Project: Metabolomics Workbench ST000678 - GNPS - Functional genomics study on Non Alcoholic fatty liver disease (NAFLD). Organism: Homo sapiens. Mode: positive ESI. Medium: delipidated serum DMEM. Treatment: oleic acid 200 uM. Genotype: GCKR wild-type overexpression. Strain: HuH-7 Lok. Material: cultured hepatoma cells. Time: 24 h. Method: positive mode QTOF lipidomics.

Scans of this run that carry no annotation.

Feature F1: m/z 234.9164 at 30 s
234.9162 22
136.9395 100

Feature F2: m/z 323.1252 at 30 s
323.1264 100
306.1753 3
305.2076 3
305.1611 1
305.1278 1
305.1106 1
288.1464 1
287.2039 1
281.1842 1
278.9898 1
273.1855 2
263.1161 3
263.0414 2
262.9842 3
261.0274 1
241.0950 1
240.9362 1
240.1674 1
240.0628 2
235.1109 1
223.1091 1
197.1241 1
181.0223 1
176.1120 1
175.1104 1
173.1353 1
166.9565 1
159.1167 1
136.9358 1
131.0795 1
112.9020 1
59.0615 1

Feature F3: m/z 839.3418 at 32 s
839.3435 19
453.1679 100
425.1367 45

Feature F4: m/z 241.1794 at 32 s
241.1816 59
223.1796 6
223.1640 9
223.1282 6
209.0662 5
209.0502 6
200.0574 8
200.0252 14
195.1617 5
181.0274 6
180.9789 24
177.1489 8
165.0906 8
159.0268 10
158.9951 24
140.0015 61
125.0958 5
123.1207 4
123.0857 6
119.0901 7
105.0302 4
98.9747 100
97.0652 8
95.0847 4
67.0573 5
58.0667 7

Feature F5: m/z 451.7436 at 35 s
434.3438 60
434.3192 100
434.2114 14
416.3194 84
415.3062 7
323.2816 24
299.1452 17
299.1342 12
298.1378 17
282.1315 11
134.0713 35
133.0651 21
117.0869 15

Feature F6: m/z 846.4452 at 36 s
846.4447 24
432.2384 53
415.2113 100
281.1385 8
119.0853 11

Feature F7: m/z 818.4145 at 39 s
818.4185 44
432.2369 59
415.2125 100
404.2117 13
387.1849 28
281.1394 5
119.0855 9

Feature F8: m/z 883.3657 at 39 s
883.3694 26
469.1624 24
453.1681 100

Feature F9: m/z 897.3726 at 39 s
897.3790 35
483.1693 64
453.1673 100

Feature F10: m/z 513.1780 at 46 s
513.1806 100
453.1607 35
415.2114 3
379.1075 5
319.0849 5
289.0757 2
259.0643 2
245.0360 2
233.0475 2
215.0371 2
99.0915 3

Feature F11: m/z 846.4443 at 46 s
846.4441 20
432.2384 36
415.2117 100
281.1377 6
119.0851 9

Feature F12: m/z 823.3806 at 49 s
823.3805 78
455.1713 16
454.1708 8
453.1685 12
437.1938 100
409.1745 23
408.3074 4

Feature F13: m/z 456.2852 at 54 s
447.8213 5
439.3197 9
88.1121 100
59.0626 26

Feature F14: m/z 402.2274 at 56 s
385.2043 36
251.1276 91
235.1310 6
133.0635 100

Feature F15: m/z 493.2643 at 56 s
476.3229 6
476.2790 27
476.1939 8
475.3078 4
475.2857 7
458.3750 5
458.2693 11
452.2114 39
452.1173 8
451.1781 5
451.1611 16
449.3466 7
435.1256 4
434.1751 4
433.1727 5
433.1476 24
433.1293 14
420.2210 7
411.1756 15
397.3116 5
393.0856 13
392.1558 40
377.0928 13
369.2041 5
369.1534 14
369.1173 5
351.1322 100
335.1233 14
219.1717 40
185.0804 12
184.0728 32
97.0758 14
89.1119 9
88.1108 25
59.0615 25

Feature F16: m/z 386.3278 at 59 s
386.3260 35
369.1836 44
350.3037 8
333.2839 4
313.1184 100
244.1883 5
219.1389 8
215.1432 26
214.1789 15
201.1335 6
197.1530 5
173.1305 5
159.0792 11
145.1003 6
133.0658 7

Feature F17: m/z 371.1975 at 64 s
371.1970 100
353.3247 7
315.1361 10
268.2628 42
175.0160 6
59.0628 84

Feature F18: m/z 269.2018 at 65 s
269.2004 65
226.1458 100
211.1211 68
183.0911 8
169.0896 4

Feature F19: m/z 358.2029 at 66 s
358.2019 81
341.2183 11
341.0906 100
323.1674 4
313.1435 24
300.2910 4
298.1779 4
256.9637 48
173.1378 6
149.0220 8
91.0526 7
59.0615 8

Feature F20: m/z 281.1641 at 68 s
281.1642 44
207.0893 13
206.0887 7
151.0285 100
150.0259 67
149.0230 58
57.0740 5

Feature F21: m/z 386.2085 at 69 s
386.2141 70
369.2595 5
369.1856 32
368.3262 5
351.2915 4
313.1197 100
257.0558 6
219.1376 12
215.1420 33
201.1255 12
187.1114 6
173.1290 5
159.1155 4
159.0800 14
157.0988 5
119.0842 7
88.1119 4
57.0711 6

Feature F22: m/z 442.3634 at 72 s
442.3644 100
425.3439 8
425.3050 5
407.2574 2
406.3026 2
397.2038 32
327.2920 2
263.1266 6
135.0804 2
119.0923 2
88.1119 4
59.0628 16

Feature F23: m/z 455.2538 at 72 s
455.2554 100
438.3582 9
438.3403 4
437.3434 3
420.3311 4
357.2597 2
88.1116 4
59.0616 46

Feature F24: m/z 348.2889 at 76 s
348.2929 100
331.2663 42
331.0074 12
330.2978 4
313.2727 7
313.2485 6
313.1869 4
312.3283 4
303.2717 5
263.2350 2
239.2319 3
219.1686 4
212.1588 2
205.1619 2
198.1412 2
193.1572 2
189.1628 3
179.1504 2
176.9928 4
159.1163 2
149.1305 3
131.0873 5
98.9830 3

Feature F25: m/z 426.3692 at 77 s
426.3658 100
409.3053 2
409.2534 1
408.3493 2
391.3110 1
385.1774 7
368.2243 2
335.2134 2
292.1513 1
259.1322 12
145.1011 1
134.0675 3
133.0636 6
88.1214 1
88.1091 3
59.0613 18

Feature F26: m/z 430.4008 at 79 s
430.4037 100
413.2471 3
413.2121 1
412.2953 3
392.3145 4
370.1399 1
333.3040 4
311.2961 1
151.0917 2
88.1151 1
59.0617 29

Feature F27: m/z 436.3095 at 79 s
436.3102 100
427.7974 37
419.3541 2
419.2430 7
401.3119 2
377.1405 2
377.1231 3
364.7257 10
291.2362 4
227.1326 4
209.1116 2
165.0950 2
133.0946 2
133.0809 3
127.1465 2
121.0608 5
113.0612 2
89.0610 2
85.1015 3
81.0720 2
71.0875 1
57.0709 2

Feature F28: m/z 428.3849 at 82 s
428.3869 100
411.2064 2
392.3003 1
102.1268 1
88.1168 1
59.0628 23

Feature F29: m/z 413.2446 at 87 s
368.3162 15
353.2826 9
351.2845 17
350.3151 15
333.2765 6
301.1372 7
295.1876 14
279.1156 12
252.1889 15
208.1727 7
159.0814 6
158.0959 4
133.0685 9
133.0617 15
129.0558 5
119.0855 6
59.0620 100

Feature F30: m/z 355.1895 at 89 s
355.1874 71
338.2245 12
337.2433 12
320.2384 15
313.1928 15
298.0999 14
295.2228 11
273.1939 10
273.1790 65
250.0869 13
229.0403 9
221.1164 100
205.0894 12
165.0738 5
159.1148 45
151.0765 24
149.0238 13
133.0628 57
123.1189 9
119.0839 41
115.0554 4
97.0614 6
97.0302 8
71.0523 17
59.0626 32
